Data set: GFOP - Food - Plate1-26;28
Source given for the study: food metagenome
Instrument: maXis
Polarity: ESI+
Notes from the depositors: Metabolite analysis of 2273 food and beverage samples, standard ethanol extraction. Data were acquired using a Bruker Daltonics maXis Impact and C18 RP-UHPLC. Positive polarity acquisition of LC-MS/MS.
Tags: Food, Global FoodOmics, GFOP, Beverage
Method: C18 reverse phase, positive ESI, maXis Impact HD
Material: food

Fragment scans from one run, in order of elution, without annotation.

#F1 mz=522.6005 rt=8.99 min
184.0732 ... 4
270.3168 ... 2
522.6000 ... 100

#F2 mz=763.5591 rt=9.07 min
149.1309 ... 1
184.0747 ... 33
185.0780 ... 9
186.0781 ... 8
187.0844 ... 2
195.0031 ... 25
239.2360 ... 2
261.2238 ... 1
313.2756 ... 2
573.4910 ... 10
574.4957 ... 5
575.5067 ... 4
576.5118 ... 1
595.4747 ... 3
597.4891 ... 1
625.5219 ... 2
759.5570 ... 1
760.5677 ... 4
761.4506 ... 2
763.5590 ... 100

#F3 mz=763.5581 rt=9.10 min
109.0990 ... 3
184.0742 ... 100
185.0769 ... 34
186.0773 ... 21
187.0777 ... 4
195.0042 ... 67
221.2277 ... 3
313.2782 ... 3
573.4894 ... 40
574.4924 ... 13
575.5037 ... 21
576.5063 ... 9
577.5248 ... 5
595.4769 ... 7
597.4879 ... 7
625.5181 ... 6
759.5671 ... 4
760.5848 ... 8
761.4542 ... 6
763.5581 ... 79

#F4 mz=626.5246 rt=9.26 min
133.0864 ... 3
169.1970 ... 8
213.2210 ... 12
257.2473 ... 5
301.2746 ... 12
456.9924 ... 3
477.9921 ... 5
541.0103 ... 14
559.0230 ... 4
622.0347 ... 3
623.0349 ... 100
624.0375 ... 29

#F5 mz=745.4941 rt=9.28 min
95.0861 ... 4
121.1015 ... 4
148.9977 ... 25
239.2381 ... 6
261.2229 ... 4
313.2746 ... 8
335.2583 ... 4
573.4902 ... 100
574.4934 ... 43
575.4982 ... 10
597.4896 ... 8
598.4941 ... 4
601.5218 ... 26
602.5276 ... 12
619.4736 ... 26
620.4770 ... 12

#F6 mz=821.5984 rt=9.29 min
89.0603 ... 1
101.0704 ... 1
184.0727 ... 2
561.4855 ... 2
573.4893 ... 1
597.4945 ... 1
761.4472 ... 1
821.5994 ... 100

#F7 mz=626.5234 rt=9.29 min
301.2732 ... 3
541.0088 ... 9
623.0340 ... 100
624.0353 ... 24

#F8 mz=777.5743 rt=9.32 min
184.0737 ... 100
777.5738 ... 26

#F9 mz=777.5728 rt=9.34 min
184.0738 ... 100
777.5743 ... 29

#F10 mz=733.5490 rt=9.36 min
184.0729 ... 2
733.5469 ... 100

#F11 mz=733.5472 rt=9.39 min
184.0726 ... 1
733.5472 ... 100

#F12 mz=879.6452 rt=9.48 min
184.0754 ... 1
283.0198 ... 1
286.9935 ... 1
305.9818 ... 1
575.5073 ... 1
879.6430 ... 100

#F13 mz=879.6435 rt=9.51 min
133.0852 ... 1
169.1919 ... 1
286.9904 ... 2
305.9793 ... 3
573.4998 ... 2
575.5066 ... 2
597.4899 ... 1
599.4966 ... 1
879.6432 ... 100

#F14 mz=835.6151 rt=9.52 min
239.2389 ... 3
263.2377 ... 3
313.2745 ... 2
575.5064 ... 59
576.5096 ... 25
577.5128 ... 5
835.6163 ... 100

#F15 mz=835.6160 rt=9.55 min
239.2384 ... 3
263.2376 ... 3
313.2749 ... 2
575.5063 ... 72
576.5096 ... 32
577.5138 ... 6
835.6154 ... 100

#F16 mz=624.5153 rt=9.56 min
477.9911 ... 4
540.0087 ... 10
558.0188 ... 4
622.0314 ... 100

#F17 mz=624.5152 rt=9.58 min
477.9909 ... 4
540.0074 ... 10
558.0178 ... 4
622.0314 ... 100

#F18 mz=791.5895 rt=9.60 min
184.0739 ... 1
791.5891 ... 100

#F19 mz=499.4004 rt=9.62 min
289.1640 ... 3
333.1892 ... 4
496.5752 ... 2
499.3997 ... 100

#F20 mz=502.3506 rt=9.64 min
289.1627 ... 5
499.3994 ... 48
500.4033 ... 27
502.3484 ... 100

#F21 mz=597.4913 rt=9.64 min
81.0705 ... 19
93.0711 ... 14
95.0863 ... 23
107.0873 ... 22
109.1010 ... 17
119.0873 ... 10
121.1004 ... 16
123.1161 ... 11
133.0951 ... 8
135.1142 ... 10
147.1176 ... 21
149.1305 ... 12
161.1318 ... 10
169.1962 ... 15
173.1319 ... 11
261.2211 ... 9
262.2203 ... 8
263.2391 ... 18
271.2664 ... 20
328.3207 ... 18
329.3051 ... 14
597.4904 ... 100

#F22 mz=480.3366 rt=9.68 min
480.3356 ... 71
480.4669 ... 5
480.5521 ... 100

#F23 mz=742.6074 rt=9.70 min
121.1016 ... 3
148.9980 ... 13
169.1955 ... 4
184.0737 ... 100
185.0775 ... 4
213.2224 ... 5
239.2364 ... 4
261.2241 ... 3
301.2758 ... 6
313.2754 ... 6
335.2602 ... 5
559.4766 ... 5
573.4908 ... 64
574.4928 ... 17
575.4993 ... 4
597.4901 ... 11
598.4962 ... 5
599.5036 ... 5
601.5214 ... 33
602.5254 ... 13
619.4727 ... 10
620.4750 ... 3

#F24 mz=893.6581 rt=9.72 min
575.5102 ... 1
893.6580 ... 100

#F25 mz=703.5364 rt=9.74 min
148.9977 ... 1
184.0748 ... 1
384.3246 ... 1
559.4719 ... 1
574.4904 ... 1
575.5087 ... 1
577.5220 ... 1
581.4545 ... 1
703.5353 ... 100

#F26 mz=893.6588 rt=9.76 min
575.5062 ... 1
893.6572 ... 100

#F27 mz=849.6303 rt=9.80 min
184.0721 ... 1
575.5068 ... 1
849.6317 ... 100

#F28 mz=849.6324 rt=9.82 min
184.0757 ... 1
575.5045 ... 1
849.6318 ... 100

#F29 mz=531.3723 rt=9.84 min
119.0835 ... 3
121.0996 ... 4
133.1002 ... 3
157.1029 ... 6
169.1047 ... 3
175.1463 ... 3
177.1129 ... 3
183.1163 ... 3
187.1469 ... 3
209.1302 ... 4
289.1606 ... 5
333.1901 ... 3
429.3550 ... 2
444.3658 ... 3
531.3716 ... 100

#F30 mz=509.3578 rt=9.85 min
117.0902 ... 1
289.1619 ... 2
385.2592 ... 1
447.2877 ... 1
505.3330 ... 1
506.3388 ... 1
507.3426 ... 1
509.3579 ... 100

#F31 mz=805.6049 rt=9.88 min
184.0736 ... 11
805.6050 ... 100

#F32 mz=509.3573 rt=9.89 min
289.1658 ... 3
447.3052 ... 3
505.3304 ... 3
506.3357 ... 2
509.3589 ... 100

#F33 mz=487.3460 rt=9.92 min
133.0855 ... 2
487.3445 ... 100

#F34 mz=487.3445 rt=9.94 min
117.0894 ... 3
487.3440 ... 100

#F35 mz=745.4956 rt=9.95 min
95.0858 ... 5
109.1008 ... 5
121.1008 ... 5
135.1152 ... 6
148.9976 ... 26
184.0735 ... 85
185.0760 ... 5
239.2368 ... 6
261.2207 ... 9
304.2632 ... 4
313.2757 ... 9
335.2601 ... 9
573.4904 ... 100
574.4938 ... 46
575.5011 ... 15
597.4907 ... 8
598.4943 ... 5
601.5220 ... 97
602.5252 ... 46
603.5275 ... 9
619.4709 ... 21
620.4778 ... 10

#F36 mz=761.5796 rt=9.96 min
184.0739 ... 3
185.0771 ... 1
195.0033 ... 1
573.4906 ... 3
574.4948 ... 1
575.5064 ... 6
576.5092 ... 2
577.5137 ... 1
758.0224 ... 2
758.5214 ... 2
761.5782 ... 100

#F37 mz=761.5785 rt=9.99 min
184.0742 ... 2
573.4908 ... 1
574.4949 ... 1
575.5063 ... 4
576.5079 ... 1
758.0229 ... 1
758.5272 ... 1
761.5782 ... 100

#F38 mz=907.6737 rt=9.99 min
907.6734 ... 100

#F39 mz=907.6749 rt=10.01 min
907.6740 ... 100

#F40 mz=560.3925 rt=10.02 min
117.0915 ... 1
133.0838 ... 1
282.2809 ... 2
333.1965 ... 2
560.3925 ... 100

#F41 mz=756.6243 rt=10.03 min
184.0739 ... 100
185.0767 ... 5
573.4897 ... 10
575.5056 ... 18

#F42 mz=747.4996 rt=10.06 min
95.0859 ... 5
148.9975 ... 100
167.0084 ... 7
184.0734 ... 42
313.2746 ... 8
467.2550 ... 12
573.4902 ... 66
574.4936 ... 26
575.5038 ... 13
597.4902 ... 7
599.5045 ... 21
600.5087 ... 10
601.5176 ... 7
603.5291 ... 5
619.4719 ... 23
620.4755 ... 9
621.4891 ... 56
622.4914 ... 27
623.5010 ... 10
709.3854 ... 5
745.4811 ... 28
747.4971 ... 79

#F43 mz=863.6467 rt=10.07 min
863.6470 ... 100

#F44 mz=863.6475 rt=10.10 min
863.6466 ... 100

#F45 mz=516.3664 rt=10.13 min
85.1036 ... 1
102.0689 ... 1
133.0852 ... 1
505.3357 ... 2
514.5363 ... 1
516.3660 ... 100

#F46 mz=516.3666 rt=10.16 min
89.0605 ... 2
104.1048 ... 1
133.0898 ... 2
289.1634 ... 2
333.1904 ... 2
514.5303 ... 2
516.3663 ... 100

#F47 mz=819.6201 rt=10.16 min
124.0866 ... 1
573.4880 ... 1
575.5045 ... 1
819.6210 ... 100

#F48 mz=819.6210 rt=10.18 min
124.0870 ... 1
819.6207 ... 100

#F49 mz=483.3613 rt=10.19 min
256.3026 ... 3
425.3224 ... 5
480.5520 ... 100
481.5570 ... 45

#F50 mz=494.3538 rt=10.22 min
85.1034 ... 4
270.3140 ... 5
491.2989 ... 6
492.5571 ... 12
494.3536 ... 100

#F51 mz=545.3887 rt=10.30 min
89.0609 ... 1
133.0852 ... 1
389.2471 ... 1
494.0073 ... 1
545.3864 ... 100

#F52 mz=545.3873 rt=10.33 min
85.1017 ... 1
133.0870 ... 2
177.1122 ... 1
333.1846 ... 1
447.2893 ... 1
494.0015 ... 1
505.3495 ... 1
545.3872 ... 100

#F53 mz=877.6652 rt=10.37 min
152.0836 ... 1
305.9818 ... 1
877.6635 ... 100

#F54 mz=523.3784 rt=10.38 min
89.0601 ... 3
133.0859 ... 4
270.3171 ... 4
523.3744 ... 100

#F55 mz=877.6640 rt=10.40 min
152.0800 ... 1
305.9810 ... 1
877.6646 ... 100

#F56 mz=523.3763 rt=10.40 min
133.0875 ... 2
270.3134 ... 1
521.3106 ... 2
523.3748 ... 100

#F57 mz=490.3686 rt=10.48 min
89.0608 ... 100
184.0716 ... 90

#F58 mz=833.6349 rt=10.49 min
109.0776 ... 1
110.0712 ... 1
111.0654 ... 1
115.0783 ... 1
117.0895 ... 1
157.1131 ... 1
175.1324 ... 1
184.0744 ... 1
263.2412 ... 1
447.2963 ... 1
573.4904 ... 5
574.5001 ... 2
575.5083 ... 10
576.5123 ... 4
597.4850 ... 1
599.5068 ... 3
600.5029 ... 1
621.4323 ... 1
687.5587 ... 1
737.5146 ... 1
795.5410 ... 1
833.6360 ... 100

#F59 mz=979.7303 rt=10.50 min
975.7833 ... 1
976.7922 ... 1
979.7320 ... 100

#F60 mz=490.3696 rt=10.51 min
89.0607 ... 100
273.1672 ... 78

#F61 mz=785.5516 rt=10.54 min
183.0422 ... 7
184.0740 ... 22
263.2373 ... 8
337.2750 ... 7
573.4914 ... 8
575.5044 ... 4
597.4918 ... 8
598.4935 ... 4
599.5069 ... 100
600.5104 ... 41
601.5165 ... 13
602.5260 ... 3

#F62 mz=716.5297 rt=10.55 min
95.0869 ... 4
121.1020 ... 4
135.1185 ... 4
148.9982 ... 65
149.1315 ... 3
167.0097 ... 8
183.0423 ... 6
239.2365 ... 6
261.2227 ... 7
313.2722 ... 7
461.2683 ... 5
465.2406 ... 9
573.4915 ... 100
574.4941 ... 33
575.5049 ... 41
576.5098 ... 11
591.5378 ... 3
595.4711 ... 59
596.4744 ... 5
613.4835 ... 5

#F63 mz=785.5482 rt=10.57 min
183.0426 ... 6
184.0744 ... 18
263.2383 ... 7
337.2755 ... 8
573.4925 ... 9
574.4954 ... 4
597.4907 ... 9
598.4938 ... 5
599.5059 ... 100
600.5101 ... 40
601.5179 ... 14
